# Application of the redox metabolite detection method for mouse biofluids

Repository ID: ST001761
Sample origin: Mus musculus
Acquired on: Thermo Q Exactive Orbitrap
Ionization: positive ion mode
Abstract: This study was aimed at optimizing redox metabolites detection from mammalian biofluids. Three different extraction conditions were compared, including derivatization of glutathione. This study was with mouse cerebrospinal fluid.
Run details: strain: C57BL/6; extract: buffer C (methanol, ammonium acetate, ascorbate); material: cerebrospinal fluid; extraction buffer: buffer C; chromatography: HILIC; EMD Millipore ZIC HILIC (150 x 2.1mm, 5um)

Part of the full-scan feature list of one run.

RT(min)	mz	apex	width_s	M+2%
3.61	332.999	2.7e4	27	-
3.61	167.081	2.6e4	42	-
3.61	782.720	2.6e4	39	-
3.61	118.065	2.3e4	39	-
3.61	839.785	2.2e4	24	-
3.63	171.185	4.4e4	69	-
3.63	354.123	3.1e4	36	-
3.63	124.039	2.8e4	66	-
3.63	892.827	2.5e4	11	-
3.66	286.103	4.3e4	20	-
3.66	100.039	2.6e4	18	-
3.66	223.063	2.4e4	29	-
3.66	203.143	2.2e4	50	-
3.66	177.112	2.0e4	14	-
3.69	277.237	2.8e4	57	-
3.69	833.240	2.3e4	15	-
3.69	249.206	2.1e4	15	-
3.71	154.061	5.9e4	15	-
3.71	207.074	4.5e4	17	-
3.71	404.235	2.9e4	163	-
3.74	125.107	2.2e4	33	-
3.74	266.914	2.2e4	17	-
3.76	284.294	2.4e4	32	-
3.76	91.054	2.0e4	17	-
3.79	686.199	2.9e4	47	-
3.79	198.112	2.5e4	47	-
3.79	872.767	2.1e4	27	-
3.81	180.159	2.6e4	21	-
3.81	127.087	2.6e4	35	-
3.81	144.175	2.4e4	24	-
3.81	332.005	2.0e4	27	-
3.84	113.071	7.3e4	17	-
3.84	356.221	2.6e4	17	-
3.84	251.070	2.5e4	12	-
3.84	370.431	2.4e4	36	-
3.84	150.055	2.3e4	14	-
3.84	166.134	1.7e4	15	-
3.84	230.175	1.7e4	15	-
3.86	441.162	3.7e4	20	-
3.86	174.112	3.0e4	33	-
